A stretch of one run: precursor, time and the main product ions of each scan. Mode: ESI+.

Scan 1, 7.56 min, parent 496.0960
105.9282 (14), 111.8698 (14), 132.0565 (22), 182.1520 (13), 184.0715 (17), 278.0456 (13), 284.1295 (14), 334.2926 (27),
392.9962 (64), 437.0209 (416), 468.1945 (18), 479.9933 (22), 483.1041 (14), 496.0935 (999)

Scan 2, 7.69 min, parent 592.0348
96.0800 (58), 200.2362 (426), 258.1240 (258), 259.1281 (46), 260.1204 (49), 354.1366 (80), 372.1470 (999), 373.1502 (257),
374.1440 (408), 375.1474 (62), 429.9902 (55), 454.0693 (76), 574.0245 (50), 592.0334 (426)

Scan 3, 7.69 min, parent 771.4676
107.9754 (20), 175.8374 (19), 247.9158 (20), 264.8204 (20), 336.8250 (20), 415.1981 (24), 588.3375 (22), 689.4061 (20),
693.4336 (100), 710.4243 (39), 711.4438 (386), 733.2446 (26), 753.4373 (61), 771.4663 (999)

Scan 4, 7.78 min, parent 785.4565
81.8745 (18), 110.0963 (26), 154.1430 (17), 184.0730 (47), 671.3947 (36), 689.4130 (60), 690.4070 (55), 707.4233 (199),
708.4270 (148), 725.4330 (546), 726.4354 (430), 767.4485 (100), 768.4511 (83), 785.4559 (999)

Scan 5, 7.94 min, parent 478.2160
112.1112 (999), 238.2153 (83), 332.2931 (50), 350.3032 (506), 478.2106 (299)

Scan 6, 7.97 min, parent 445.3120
107.0850 (7), 121.1009 (6), 143.1174 (7), 145.1012 (6), 187.1073 (11), 257.1165 (6), 267.1371 (6), 297.1468 (6),
353.1732 (6), 371.1848 (6), 401.2304 (6), 413.1958 (9), 427.2139 (9), 445.3127 (999)

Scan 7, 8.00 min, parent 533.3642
95.0845 (22), 119.0843 (21), 121.1003 (23), 133.0996 (19), 135.0794 (20), 157.1001 (20), 161.0949 (19), 165.0899 (20),
175.1105 (18), 189.0888 (18), 213.1256 (17), 501.1997 (27), 515.2094 (20), 533.3574 (999)

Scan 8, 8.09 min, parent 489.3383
156.1010 (36), 366.2175 (62), 367.2204 (12), 384.2277 (185), 385.2314 (38), 386.2240 (12), 470.2199 (68), 471.2212 (14),
472.2169 (7), 479.9962 (7), 489.3384 (999)

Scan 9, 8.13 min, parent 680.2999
156.1009 (363), 282.2047 (688), 283.2083 (482), 310.1992 (305), 322.2358 (279), 438.1105 (485), 439.1155 (342), 461.3418 (178),
516.3624 (250), 517.3682 (662), 534.3757 (481), 535.3789 (999), 552.3856 (393), 553.3900 (875)

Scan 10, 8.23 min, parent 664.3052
138.0910 (40), 156.1010 (999), 184.0724 (156), 294.2057 (56), 308.6731 (34), 332.9488 (22), 338.2301 (78), 350.2689 (23),
378.2598 (36), 464.2421 (22), 482.3632 (40), 500.3679 (93), 518.3813 (268), 646.2834 (33)

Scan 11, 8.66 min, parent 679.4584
534.3730 (5), 679.4562 (999)

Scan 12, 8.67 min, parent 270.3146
269.0335 (7), 270.0450 (455), 270.1017 (68), 270.1342 (38), 270.1874 (21), 270.3138 (999)

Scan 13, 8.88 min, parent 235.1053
111.0528 (211), 151.0381 (543), 152.0413 (30), 235.1048 (999)

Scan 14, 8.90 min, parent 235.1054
111.0530 (173), 151.0383 (461), 152.0415 (17), 235.1050 (999)

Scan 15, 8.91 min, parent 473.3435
81.0695 (7), 95.0848 (12), 109.0640 (6), 109.1005 (7), 121.1003 (8), 135.0796 (6), 149.0957 (8), 155.0090 (9),
161.0951 (6), 201.1264 (7), 229.1587 (6), 382.1626 (7), 442.1824 (12), 473.3418 (999)

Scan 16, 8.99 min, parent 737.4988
737.4972 (999)

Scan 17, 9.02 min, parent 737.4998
737.4979 (999), 737.6606 (30)

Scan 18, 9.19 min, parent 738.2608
81.9128 (359), 120.9827 (338), 460.9206 (345), 494.1774 (377), 574.3622 (999), 596.1483 (402), 654.3201 (345)

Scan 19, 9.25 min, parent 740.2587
132.1008 (65), 190.1062 (28), 192.1220 (27), 320.1689 (31), 400.2301 (62), 440.2587 (42), 480.2918 (57), 574.3704 (999),
575.3740 (270), 576.3817 (553), 577.3868 (93), 578.3906 (83), 612.3441 (64), 740.2521 (42)

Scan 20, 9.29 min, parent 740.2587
190.1085 (42), 320.1692 (34), 327.0555 (54), 360.2035 (45), 400.2301 (90), 440.2641 (53), 441.2661 (36), 574.3700 (999),
575.3745 (617), 576.3807 (515), 577.3879 (165), 578.3894 (47), 612.3423 (70), 740.2503 (41)

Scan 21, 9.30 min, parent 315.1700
114.9606 (25), 115.9669 (16), 116.9732 (18), 153.1015 (26), 154.1077 (385), 155.1114 (24), 170.0848 (707), 171.0884 (48),
181.0859 (21), 186.1640 (34), 283.1126 (15), 315.1694 (999)

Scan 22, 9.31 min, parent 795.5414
795.5393 (999), 795.6683 (32), 795.7220 (37)

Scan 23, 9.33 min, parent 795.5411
795.5385 (999)

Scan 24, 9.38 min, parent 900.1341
132.1010 (76), 190.1064 (75), 320.1682 (70), 400.2302 (126), 494.3076 (67), 572.3542 (999), 573.3577 (353), 574.3698 (785),
575.3728 (265), 576.3854 (78), 608.3307 (102), 610.3463 (70), 736.2416 (120), 738.2567 (79)

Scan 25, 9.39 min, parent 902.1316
132.1012 (130), 190.1065 (116), 320.1689 (98), 400.2307 (122), 494.3090 (80), 572.3554 (968), 573.3588 (706), 574.3693 (999),
575.3737 (561), 576.3802 (215), 577.3888 (66), 610.3351 (87), 737.2463 (68), 738.2466 (116)

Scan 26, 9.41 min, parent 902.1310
132.1012 (98), 190.1065 (104), 320.1687 (93), 400.2306 (103), 494.3086 (77), 572.3553 (946), 573.3589 (584), 574.3694 (999),
575.3737 (518), 576.3801 (191), 577.3876 (56), 610.3360 (86), 738.2477 (105), 740.2571 (55)

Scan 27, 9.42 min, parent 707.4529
104.1065 (11), 158.0809 (11), 184.0721 (34), 218.1012 (14), 219.1063 (7), 335.3544 (5), 542.3416 (10), 544.3464 (8),
635.2240 (11), 677.2377 (33), 678.2161 (7), 693.2333 (20), 707.4513 (999)

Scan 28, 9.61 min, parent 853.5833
104.1066 (9), 184.0726 (18), 279.7957 (6), 331.3260 (6), 484.1944 (8), 533.1952 (6), 615.2284 (6), 776.6167 (7),
786.5154 (6), 853.5794 (999)

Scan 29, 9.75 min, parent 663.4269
124.9984 (5), 184.0720 (79), 663.4247 (999)

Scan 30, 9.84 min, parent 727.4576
727.4554 (999)

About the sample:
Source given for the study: environmental samples
Mass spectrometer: LTQ Orbitrap Elite
Sample: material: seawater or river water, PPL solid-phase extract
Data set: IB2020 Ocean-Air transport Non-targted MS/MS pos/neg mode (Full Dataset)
